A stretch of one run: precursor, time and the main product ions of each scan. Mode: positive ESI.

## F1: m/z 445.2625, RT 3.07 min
70.068:15.9
91.054:25.6
110.070:21.5
120.085:15.6
127.090:15.6
136.079:47.4
155.086:48.8
201.124:19.4
217.132:70.0
218.141:17.7
219.137:15.9
226.146:10.9
229.154:100.0
230.159:12.9
235.145:45.0
240.173:14.1
243.140:11.2
245.130:41.5
248.155:10.9
252.137:16.2
254.149:12.4
263.134:11.8
286.177:38.8
290.181:11.5
377.194:12.9
383.231:20.9
395.207:17.9
399.223:18.2

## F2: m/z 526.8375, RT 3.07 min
128.096:6.5
137.085:6.9
155.086:10.8
156.082:6.7
169.133:19.1
171.078:6.9
197.128:10.4
215.138:6.9
223.140:7.3
229.157:100.0
230.146:14.7
239.155:11.0
240.163:12.2
254.155:11.6
255.159:6.5
309.204:12.0
313.699:17.9
325.704:9.0
327.682:6.7
339.235:9.2
342.715:12.4
353.238:7.3
391.742:8.8
398.737:6.7
410.243:16.1
447.262:7.9
464.161:6.7
492.329:6.5

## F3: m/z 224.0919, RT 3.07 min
125.040:3.4
128.052:2.9
152.049:6.0
153.051:5.2
170.064:4.7
171.055:6.9
179.062:100.0
180.063:10.5
181.078:8.4
197.072:5.7
207.057:31.1
208.059:6.4

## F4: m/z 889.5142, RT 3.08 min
120.081:3.5
127.088:3.3
136.075:2.6
155.083:10.6
217.134:12.7
218.136:3.8
229.155:39.4
230.156:10.2
235.145:12.2
245.132:8.9
246.130:3.3
252.132:4.6
263.142:13.1
268.173:5.2
286.177:14.2
337.229:6.5
342.185:5.1
360.190:11.3
365.219:4.8
383.229:100.0
384.233:19.6
385.236:2.6
399.199:9.0
400.208:2.5
507.268:3.9
530.301:7.9
627.352:33.0
628.355:10.6

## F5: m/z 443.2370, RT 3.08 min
70.069:20.8
110.069:10.9
116.078:11.8
120.078:11.5
136.077:77.1
137.078:18.1
155.087:22.1
183.143:12.1
217.135:80.7
224.088:11.2
229.156:100.0
230.149:10.6
233.124:13.9
235.144:52.2
240.147:14.2
245.129:39.6
246.132:17.5
247.134:17.5
252.141:13.9
254.151:19.6
274.167:17.5
286.175:32.3
302.148:18.1
337.223:16.0
342.181:15.1
371.212:21.1
383.231:15.1
399.201:30.5

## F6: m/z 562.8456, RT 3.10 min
72.084:15.6
120.083:38.8
126.059:13.6
167.119:16.6
171.152:75.6
183.115:16.6
195.115:25.4
199.113:68.1
209.097:13.0
217.136:58.6
218.137:17.8
227.105:74.7
229.119:37.5
245.128:71.9
247.130:12.3
278.170:18.0
292.169:30.4
326.174:21.7
342.181:67.2
343.184:18.2
344.182:68.4
358.212:22.6
427.267:45.8
455.266:100.0
456.267:17.6
472.291:40.9
486.269:20.4
555.332:17.4

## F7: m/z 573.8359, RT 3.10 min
70.069:13.9
72.082:17.3
120.081:15.6
171.152:97.9
199.141:40.5
217.137:26.8
227.106:15.0
229.151:16.0
245.131:15.6
247.131:16.2
296.196:13.1
342.173:13.7
366.164:15.6
376.686:16.2
383.188:11.8
416.189:11.6
420.172:12.2
425.203:35.4
425.707:15.8
426.218:100.0
426.722:34.6
427.223:17.5
462.230:14.1
474.749:60.1
475.245:26.8
480.252:19.0
486.262:13.3
508.241:29.3

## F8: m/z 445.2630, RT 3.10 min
72.084:6.4
89.010:6.2
106.959:7.6
119.048:13.8
127.089:9.2
136.078:100.0
155.084:20.4
176.125:7.0
195.120:6.4
203.143:6.2
217.134:64.7
229.157:59.1
230.159:11.2
235.146:17.4
236.149:6.7
245.127:20.2
247.146:8.2
258.117:6.1
263.148:14.5
266.131:5.8
284.145:9.2
286.173:25.2
297.130:6.8
302.151:15.4
342.185:6.7
360.199:7.3
383.225:13.7
399.204:20.7

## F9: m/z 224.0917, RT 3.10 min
128.052:4.2
129.050:3.2
152.054:5.8
153.048:12.4
154.058:3.0
170.063:7.3
171.059:7.2
178.008:5.5
179.061:100.0
180.064:20.2
181.073:21.9
197.077:11.1
207.055:27.6
208.068:9.0
222.212:3.4

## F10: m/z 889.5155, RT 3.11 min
155.084:4.2
197.128:2.5
198.132:2.5
217.134:5.5
218.142:3.8
229.156:43.1
230.157:8.2
235.147:5.2
245.129:8.8
246.126:3.3
252.135:3.2
263.143:10.7
286.179:14.7
337.221:3.3
360.195:7.7
365.216:4.1
383.230:100.0
384.232:17.4
385.235:2.3
399.200:5.9
408.190:2.4
479.267:2.3
507.261:3.3
530.296:4.5
627.353:28.7
628.348:6.8
629.369:2.8
661.348:2.5

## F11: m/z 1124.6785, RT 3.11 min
120.081:9.2
195.112:18.5
208.112:8.7
227.102:9.8
314.186:13.2
342.178:34.7
343.185:9.6
344.183:47.0
454.222:19.9
455.260:44.9
456.265:8.2
472.249:28.9
473.266:10.6
486.276:17.1
555.327:14.6
556.318:12.5
566.282:9.9
583.320:100.0
584.329:26.3
585.332:10.6
653.406:14.8
682.394:18.3
683.398:9.6
781.455:54.9
782.471:22.8
783.462:14.3
926.501:36.6
927.498:27.0

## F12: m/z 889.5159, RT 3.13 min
155.085:5.4
197.130:3.1
217.135:16.9
229.157:51.5
230.163:5.0
235.147:7.6
245.130:18.9
246.145:3.0
252.139:3.6
263.144:10.8
270.154:3.2
286.178:19.4
287.182:4.2
337.224:4.8
344.197:2.9
360.188:9.5
365.211:2.9
383.232:100.0
384.233:22.6
385.234:4.1
399.202:6.4
441.257:3.4
479.276:4.3
507.264:3.8
530.302:4.5
627.354:21.5
628.353:6.1
661.341:2.7

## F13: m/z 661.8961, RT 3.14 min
101.070:14.7
169.139:14.9
170.133:9.7
200.111:8.7
217.139:17.1
233.151:11.9
235.119:8.9
244.135:37.0
245.118:100.0
269.114:11.0
295.151:10.8
296.196:26.6
298.189:17.1
332.876:9.3
341.188:20.8
342.185:13.6
345.708:9.3
355.163:10.6
362.148:8.4
365.735:8.7
397.249:30.3
424.286:8.2
429.474:10.6
448.990:8.9
455.272:14.5
456.286:16.0
496.330:15.6
526.283:9.3

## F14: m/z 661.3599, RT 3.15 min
84.048:12.1
101.077:12.6
153.103:13.2
167.113:14.3
199.112:22.2
201.122:13.8
210.088:18.5
229.155:26.7
230.105:12.1
237.126:12.1
244.135:60.7
245.117:100.0
272.145:11.5
280.170:24.7
296.188:17.4
314.201:13.8
324.151:11.2
341.184:29.8
342.184:14.9
369.236:14.1
379.229:13.8
396.273:16.6
397.249:30.9
398.251:14.1
409.192:11.5
496.322:23.6
530.009:10.7
583.343:12.4

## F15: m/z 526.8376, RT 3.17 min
70.070:19.5
86.096:16.1
113.092:8.2
155.085:18.4
156.098:8.8
169.131:14.1
172.126:8.6
183.148:21.0
211.142:16.6
217.126:10.5
223.046:9.4
229.158:100.0
230.155:10.3
237.135:8.8
240.158:23.1
245.125:8.8
254.162:8.4
297.702:9.2
313.698:13.0
314.186:12.0
322.103:15.1
336.222:8.8
342.221:9.0
368.233:9.4
382.257:10.3
393.234:12.6
398.738:12.2
410.247:10.1

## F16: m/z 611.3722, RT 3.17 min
72.085:7.7
116.078:8.2
120.084:12.3
126.063:10.0
167.117:12.3
169.138:25.7
172.156:7.3
181.100:8.2
183.148:7.7
195.112:13.4
197.132:16.5
198.132:12.1
215.144:10.3
217.130:7.9
245.114:100.0
246.114:9.6
272.155:7.3
295.202:15.5
296.196:22.4
341.181:8.8
342.176:29.3
395.273:10.5
427.274:9.4
455.261:7.5
472.301:7.9
486.270:9.0
488.255:10.0
583.323:9.0

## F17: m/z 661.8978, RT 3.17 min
101.077:22.4
120.082:46.3
136.080:16.1
141.107:18.0
147.078:17.3
164.106:15.3
171.104:15.3
195.112:20.0
197.120:16.5
199.112:28.6
217.140:20.0
218.080:14.5
233.167:14.5
244.135:60.4
245.116:100.0
266.122:21.6
269.112:38.0
297.191:16.1
298.175:18.4
341.183:42.4
342.189:16.1
369.249:18.0
381.168:31.8
397.256:15.3
407.672:14.9
494.780:14.5
496.313:20.8
583.321:24.3

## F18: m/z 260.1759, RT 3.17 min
90.047:16.1
147.069:48.3
153.095:26.7
158.064:11.7
159.071:100.0
172.080:25.6
173.069:26.7
175.066:91.7
176.067:31.7
184.081:13.9
185.085:16.7
186.085:21.1
188.079:25.6
201.077:12.8
203.089:30.5
242.153:80.0
258.181:24.4

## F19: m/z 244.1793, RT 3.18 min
142.063:24.5
147.067:38.9
159.067:100.0
160.069:46.7
162.055:25.6
168.082:35.6
172.082:82.3
242.158:42.2

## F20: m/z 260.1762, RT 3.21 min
95.050:13.5
120.053:11.7
130.066:22.2
146.056:37.6
147.067:8.6
154.066:10.5
158.058:26.3
159.068:33.1
162.058:8.6
172.077:32.7
175.067:100.0
176.071:33.8
180.081:9.0
184.080:16.2
186.062:30.1
188.071:12.8
190.087:9.4
199.093:15.8
211.096:7.5
238.108:12.8
242.159:55.3
243.150:19.5
258.163:12.4

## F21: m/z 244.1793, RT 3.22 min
92.066:32.0
159.070:100.0
160.078:33.0
168.082:28.0
172.078:100.0
175.061:20.0
184.074:73.0
185.085:36.0
192.122:45.0
231.127:26.0

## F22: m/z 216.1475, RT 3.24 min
92.066:3.6
120.053:4.0
130.073:3.4
158.063:12.1
159.069:100.0
160.076:7.6
172.081:21.3
173.087:6.5
174.042:4.7
184.080:6.1

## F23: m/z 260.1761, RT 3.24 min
146.059:28.3
147.074:12.4
159.068:63.9
161.056:12.4
162.055:18.9
172.080:24.9
175.062:100.0
176.067:23.2
186.115:18.5
188.065:20.6
189.080:8.6
191.090:16.7
198.096:8.6
204.107:12.0
210.087:12.0
242.157:9.4
258.187:25.3

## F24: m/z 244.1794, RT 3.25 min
120.081:19.9
144.045:9.1
158.087:13.0
159.070:100.0
160.073:21.0
169.083:11.2
172.078:12.3
173.081:19.2
175.070:7.6
184.078:23.9
193.077:12.7
198.100:7.6
210.087:7.2
214.088:9.1
242.161:9.1
242.256:9.8

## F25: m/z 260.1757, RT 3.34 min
132.043:9.2
145.033:6.4
147.071:8.2
158.061:13.8
159.069:41.0
161.067:6.9
162.057:6.9
172.073:18.5
175.065:100.0
176.070:23.1
186.089:11.3
188.075:22.0
189.082:11.5
192.069:6.9
198.105:6.4
200.107:9.5
241.147:9.5
258.188:15.6

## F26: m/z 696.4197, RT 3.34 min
86.100:9.1
120.081:8.9
183.148:10.8
195.111:10.3
197.136:16.6
200.143:30.7
228.142:9.4
230.128:9.1
245.118:100.0
246.119:9.1
308.202:10.3
314.181:9.1
342.183:31.9
358.223:8.4
359.701:13.6
365.222:13.6
368.764:8.7
383.885:9.1
409.235:11.5
418.736:10.8
427.306:11.9
444.234:9.4
455.264:24.6
472.298:16.9
492.277:8.9
537.297:9.6
571.372:10.3
583.331:17.8

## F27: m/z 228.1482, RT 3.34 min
96.059:4.2
103.054:4.5
120.053:3.7
130.067:6.7
142.069:3.2
144.045:3.2
146.064:3.5
148.042:3.7
153.044:3.7
154.066:3.7
158.062:9.1
159.068:100.0
160.074:21.9
161.083:3.0
170.088:3.3
172.079:7.1
173.077:7.1
180.068:6.0
181.100:3.2
183.069:3.5
184.076:10.4
185.089:4.7
186.092:4.9
189.043:4.2
196.074:3.3
198.091:12.5
199.106:4.1
210.060:3.0

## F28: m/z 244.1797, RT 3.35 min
116.050:6.2
130.073:5.6
141.107:4.1
146.048:4.3
158.063:5.3
159.069:100.0
160.074:18.3
162.067:7.8
172.076:15.4
173.077:5.6
175.070:7.2
184.081:15.0
185.079:6.6
186.056:6.4
204.107:6.2
212.069:5.3
215.134:5.6

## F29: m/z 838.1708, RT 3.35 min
126.055:11.5
167.141:11.7
169.136:13.5
183.139:10.7
195.116:11.5
211.149:10.0
217.131:12.7
226.120:17.7
229.166:17.5
230.124:10.5
245.117:100.0
246.118:26.4
295.188:10.2
312.173:13.2
339.228:11.7
340.167:16.5
342.185:16.2
355.158:18.0
391.213:10.2
397.250:12.5
453.239:11.7
455.262:10.2
522.318:10.2
537.312:12.2
583.328:23.4
620.344:10.5
653.362:10.2
654.378:10.0

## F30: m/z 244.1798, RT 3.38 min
159.072:100.0
159.944:5.5
160.081:17.1
160.154:5.3
166.063:7.7
172.080:32.5
173.077:10.0
174.059:7.1
175.061:5.8
184.079:15.8
185.091:6.3
186.083:6.6
216.164:10.8
242.156:7.7

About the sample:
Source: Pseudomonas aeruginosa
MS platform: microTOF LC
Sample: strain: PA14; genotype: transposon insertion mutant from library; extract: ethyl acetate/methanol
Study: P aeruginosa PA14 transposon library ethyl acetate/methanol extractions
